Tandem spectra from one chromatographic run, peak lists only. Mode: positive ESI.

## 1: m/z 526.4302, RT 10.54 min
74.0968  1978, 209.1637  410, 210.1479  596, 336.2270  534, 435.3308  4685, 453.3415  10000

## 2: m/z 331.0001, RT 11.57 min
98.9842  10000, 176.9879  1107

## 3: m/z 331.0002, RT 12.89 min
98.9840  10000, 174.9919  337, 176.9890  702

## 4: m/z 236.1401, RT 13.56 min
96.0212  668, 123.1164  602, 136.0518  6641, 142.1220  8652, 180.0779  770, 212.8962  286, 236.1403  10000

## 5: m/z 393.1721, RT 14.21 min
63.9846  412, 67.8836  982, 187.0398  3010, 228.1163  634, 236.0152  795, 237.0218  4424, 299.1639  3750, 344.7440  486, 348.1385  2583, 349.1455  4119, 363.4369  430, 393.1721  10000

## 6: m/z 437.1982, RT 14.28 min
51.0350  417, 67.8828  927, 77.0400  430, 159.0069  524, 160.0157  724, 161.0238  1158, 231.0648  4565, 280.0398  2120, 281.0477  4297, 297.7627  574, 299.1643  6270, 348.1385  2272, 349.1457  5176, 437.1976  10000

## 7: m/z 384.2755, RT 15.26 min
57.9454  454, 67.8867  605, 79.9258  587, 93.0007  503, 106.9116  520, 108.1247  512, 121.0317  522, 165.0576  2269, 227.0936  9810, 277.1827  958, 339.2182  10000

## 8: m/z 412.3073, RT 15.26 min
67.8849  414, 74.0968  10000, 165.0569  304, 227.0928  1398, 339.2182  1812

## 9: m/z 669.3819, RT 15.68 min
155.0679  470, 199.0931  558, 227.1230  449, 243.1212  483, 255.1565  464, 305.1378  748, 343.2092  516, 387.2345  6489, 431.2601  8071, 436.2097  1917, 437.2166  3887, 480.2329  2037, 481.2410  6362, 669.3817  10000

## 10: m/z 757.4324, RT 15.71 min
271.1504  984, 299.1813  778, 343.2075  3013, 349.1627  1847, 387.2335  5620, 393.1898  2419, 431.2603  7700, 436.2072  850, 437.2147  4702, 475.2828  1982, 480.2339  2578, 481.2432  5410, 525.2681  883, 757.4351  10000

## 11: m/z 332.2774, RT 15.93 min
60.0449  10000, 67.8887  387, 74.0966  724, 95.0857  584, 98.9842  2759, 102.0551  486, 190.1549  349, 278.2468  732, 296.2562  1521, 308.8997  701, 314.2677  2427, 332.2769  5737

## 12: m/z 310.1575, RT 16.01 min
114.0545  517, 287.0920  370, 287.1413  1837, 305.1524  10000, 310.1571  1006

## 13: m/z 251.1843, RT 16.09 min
57.0342  662, 59.0499  10000, 89.0602  1497, 98.9845  9673, 109.1014  333, 117.0913  1245, 222.9611  1106

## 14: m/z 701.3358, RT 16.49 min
255.1550  3503, 303.1216  1705, 304.1286  2732, 305.1378  5933, 375.1794  10000, 419.1890  3083, 423.1473  697, 424.1531  3689, 425.1616  7915, 469.1704  2135, 495.2042  2346, 544.1794  1761, 545.1847  1748, 701.3339  1836

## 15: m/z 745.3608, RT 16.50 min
160.8444  432, 255.1550  413, 299.1818  5522, 347.1467  1934, 348.1562  3713, 349.1638  6870, 419.2038  10000, 467.1712  1815, 468.1815  4663, 469.1874  7686, 539.2263  2460, 588.2045  604, 589.2107  1735, 745.3598  1527

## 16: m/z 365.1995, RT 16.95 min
301.1579  1824, 319.1310  351, 319.1681  10000, 324.1729  2239, 342.1840  305

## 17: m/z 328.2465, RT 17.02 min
74.0967  1375, 98.9841  10000, 174.9914  1033

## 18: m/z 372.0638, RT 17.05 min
67.8880  438, 89.0601  387, 98.9841  10000, 174.9914  5796, 250.9995  1542, 281.0690  434, 317.8184  353, 361.0973  378

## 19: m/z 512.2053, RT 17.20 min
60.9368  300, 77.0155  406, 81.0702  321, 98.9840  412, 217.9519  323, 217.9726  311, 370.1194  1202, 398.2383  446, 402.1095  9858, 414.2065  366, 427.1895  10000, 471.1795  7085, 475.1841  341, 489.1912  5991

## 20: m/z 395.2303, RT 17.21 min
377.2612  1500, 378.2639  10000, 395.2312  8828

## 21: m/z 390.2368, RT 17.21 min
57.0704  10000, 306.1796  6646, 349.1227  1011, 390.2386  1185

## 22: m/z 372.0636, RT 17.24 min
57.0703  5718, 67.8920  1096, 76.9841  1003, 77.0156  1097, 98.9839  5132, 139.0144  1188, 174.9920  4253, 208.1072  1287, 217.1135  8115, 228.1188  10000, 352.1374  1203, 355.8037  963

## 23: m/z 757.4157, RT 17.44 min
111.0420  316, 184.0724  385, 271.1507  877, 387.2334  421, 393.2477  301, 431.2595  10000, 479.2250  1848, 480.2341  5601, 481.2422  9502, 551.2823  4673, 600.2560  1544, 601.2676  2805, 757.4166  1710

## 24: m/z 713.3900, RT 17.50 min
67.8973  353, 111.0416  456, 155.0671  406, 199.0937  404, 216.1223  695, 255.1536  316, 387.2332  9902, 435.1991  2455, 436.2082  5776, 437.2157  10000, 507.2584  6406, 556.2314  2278, 557.2421  2969, 713.3885  1823

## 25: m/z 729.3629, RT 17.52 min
168.9853  592, 195.0028  1268, 260.9298  620, 305.1885  652, 359.1801  662, 403.2068  10000, 408.1548  652, 451.1736  2698, 452.1819  5542, 453.1904  9355, 513.9131  581, 523.2313  5825, 572.2065  950, 573.2131  2979

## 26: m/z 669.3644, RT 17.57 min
67.1011  940, 111.0411  330, 177.0913  342, 183.0987  315, 199.0929  430, 299.1829  356, 343.2071  9644, 391.1746  3381, 392.1819  5254, 393.1899  10000, 463.2311  8467, 512.2047  2527, 513.2159  4209, 669.3636  3352

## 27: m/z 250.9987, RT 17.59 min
59.0496  1427, 98.9841  10000, 174.9915  363, 222.9599  1371

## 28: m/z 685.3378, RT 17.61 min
98.8621  536, 199.0737  688, 227.1036  1069, 236.1999  631, 315.1521  712, 359.1801  8032, 371.7708  695, 407.1480  2615, 408.1560  6230, 409.1635  10000, 479.2052  8721, 528.1818  2881, 529.1873  2964, 685.3368  1255

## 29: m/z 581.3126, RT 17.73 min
183.0982  309, 211.1299  582, 227.1242  303, 255.1556  4421, 303.1217  2335, 304.1302  4199, 305.1377  10000, 349.1466  1492, 375.1795  9404, 424.1542  2549, 425.1614  4456, 581.3119  3657

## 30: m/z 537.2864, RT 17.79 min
122.0808  304, 183.0990  432, 192.9957  367, 211.1295  1616, 259.0961  1721, 260.1046  3037, 261.1118  10000, 261.1385  392, 299.1639  1121, 331.1534  7715, 349.1453  3831, 380.1275  2125, 381.1360  3921, 537.2866  5386

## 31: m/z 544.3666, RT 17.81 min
74.0968  10000, 121.0318  1113, 126.0526  515, 144.1400  603, 170.1004  493, 221.1197  806, 239.1314  1006, 277.1843  711, 339.0320  620, 359.1567  596, 384.6887  591, 470.2010  569, 471.2812  3965, 475.4456  533

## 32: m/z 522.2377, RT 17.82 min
211.9894  368, 214.9890  1689, 229.9996  520, 242.9836  10000, 420.2078  983, 438.2177  1389

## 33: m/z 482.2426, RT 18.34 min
214.9894  10000, 232.9990  339, 401.1881  864, 408.2079  668, 426.2195  1034, 439.2019  2886

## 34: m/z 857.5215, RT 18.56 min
271.1506  322, 299.1856  332, 447.2546  318, 607.3655  374, 623.3549  314, 651.3898  10000, 700.3619  4238, 701.3723  7793, 857.5206  2617

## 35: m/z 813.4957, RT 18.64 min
66.9301  900, 271.1493  715, 315.1751  321, 563.3340  920, 607.3640  10000, 656.3373  3115, 657.3459  6665, 813.4978  3274

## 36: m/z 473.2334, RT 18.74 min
309.2045  454, 313.2032  498, 334.0031  313, 373.1717  987, 391.1804  10000, 409.1431  432, 409.1916  7305, 432.2069  1486

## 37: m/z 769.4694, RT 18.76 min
184.0727  1472, 271.1510  536, 519.3088  628, 535.3046  477, 563.3376  10000, 612.3119  3452, 613.3200  7183, 769.4714  3767

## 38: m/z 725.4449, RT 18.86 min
67.8973  366, 67.9006  333, 271.1512  460, 519.3112  10000, 568.2824  3284, 569.2941  6426, 725.4450  4961

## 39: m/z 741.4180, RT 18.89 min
53.9674  317, 290.8391  318, 491.2594  580, 528.3412  375, 535.2089  484, 535.2852  10000, 584.2615  3062, 585.2678  6177, 741.4233  3716

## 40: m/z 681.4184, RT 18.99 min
115.0864  549, 199.0932  509, 431.2593  518, 475.2856  10000, 524.2605  2847, 525.2682  6113, 681.4178  5015

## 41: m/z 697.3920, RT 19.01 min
67.8985  432, 271.1300  381, 287.1245  405, 359.1809  383, 447.2351  386, 491.1906  459, 491.2593  10000, 540.2346  3550, 541.2419  6494, 697.3948  4734

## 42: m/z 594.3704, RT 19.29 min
109.1008  800, 124.0059  1478, 334.2400  1998, 335.2419  3137, 336.2369  5083, 353.2543  1256, 354.2479  2405, 387.2332  5220, 388.2375  8477, 436.2075  1350, 437.2134  6084, 438.2190  5767, 558.4379  1228, 594.3691  10000

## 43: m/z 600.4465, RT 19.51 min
67.9017  1212, 74.0968  10000, 89.0596  387, 121.0314  338, 277.1825  1444, 383.2462  431, 478.1837  331, 527.3582  465

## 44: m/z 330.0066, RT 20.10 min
57.0704  1688, 98.9842  10000, 174.9910  388

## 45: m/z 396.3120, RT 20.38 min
71.0859  909, 93.0005  527, 121.0317  912, 158.0594  536, 165.0572  3054, 183.0674  4531, 209.1968  573, 227.0938  969, 228.0970  638, 239.1302  10000, 284.1579  542, 295.1932  616, 345.2291  497, 351.2538  6602

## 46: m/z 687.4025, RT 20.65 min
157.9892  1763, 184.0726  2693, 338.1756  771, 369.1937  1860, 388.1598  3843, 406.1688  5767, 430.1687  7036, 448.1804  10000, 471.1908  778, 473.1889  1841, 504.1688  809, 610.3516  5605, 628.3646  6167, 646.3796  3320

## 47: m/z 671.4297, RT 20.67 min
50.0144  537, 217.9481  616, 313.7254  616, 391.1822  719, 432.2106  2617, 505.8426  775, 630.4041  10000, 671.4286  999

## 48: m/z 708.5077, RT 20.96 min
57.0704  690, 89.0598  714, 133.0854  446, 439.2023  1012, 495.2635  10000, 536.4758  516, 551.3260  7812, 607.3899  2164

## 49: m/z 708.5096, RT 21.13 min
57.0704  509, 89.0599  546, 133.0857  397, 439.2025  1002, 495.2643  10000, 536.4789  415, 551.3266  7446, 607.3880  2581

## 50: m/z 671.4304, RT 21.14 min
147.8421  557, 147.8536  533, 390.1959  682, 414.2023  569, 432.2090  2720, 450.2160  626, 549.8558  532, 630.4051  10000, 671.4220  1951

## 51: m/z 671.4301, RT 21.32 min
108.9905  535, 113.1126  509, 117.9078  484, 332.1245  540, 390.1991  515, 432.2094  3594, 441.3336  620, 450.2151  598, 630.4052  10000, 648.4146  592, 671.4349  1808

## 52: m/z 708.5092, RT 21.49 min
57.0704  313, 89.0599  392, 439.2010  1183, 495.2639  10000, 536.4788  322, 551.3263  8555, 607.3881  2705

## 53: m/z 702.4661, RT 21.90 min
74.0967  1724, 86.0965  453, 95.0856  493, 184.0725  10000, 508.4308  1099

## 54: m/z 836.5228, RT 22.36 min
86.0965  392, 126.0544  1331, 138.0543  10000, 144.0651  1915, 168.0648  4290, 184.0726  8853, 186.0756  3540, 204.0859  3894, 535.4683  431, 681.5065  307

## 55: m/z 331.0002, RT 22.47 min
98.9841  10000, 174.9911  519, 176.9883  1079

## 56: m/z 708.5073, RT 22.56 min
439.2015  1144, 495.2639  10000, 551.3262  8135, 607.3887  2632

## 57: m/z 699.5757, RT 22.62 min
69.0702  306, 81.0701  363, 95.0855  363, 97.1013  374, 109.1012  415, 138.0545  348, 184.0729  348, 280.2622  2251, 318.3136  5142, 510.4556  388, 556.5425  10000, 574.5513  2126

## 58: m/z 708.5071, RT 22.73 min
439.2012  1113, 495.2639  10000, 551.3264  7949, 607.3884  2649, 663.4496  337

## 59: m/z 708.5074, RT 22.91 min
439.2010  1193, 495.2637  10000, 551.3261  7837, 607.3880  2510

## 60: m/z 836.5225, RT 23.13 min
86.0966  496, 126.0546  614, 138.0544  3694, 144.0650  482, 168.0648  1465, 184.0726  10000, 186.0753  1543, 204.0859  1013, 681.5005  908

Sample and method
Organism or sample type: Arcticibacterium luteifluviistationis
Instrument: Q Exactive Plus
Preparation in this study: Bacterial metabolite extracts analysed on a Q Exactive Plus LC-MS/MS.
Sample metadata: setting: Wadden Sea isolate; material: bacterial metabolite extract
Study: microbeMASST submission MPI Bremen
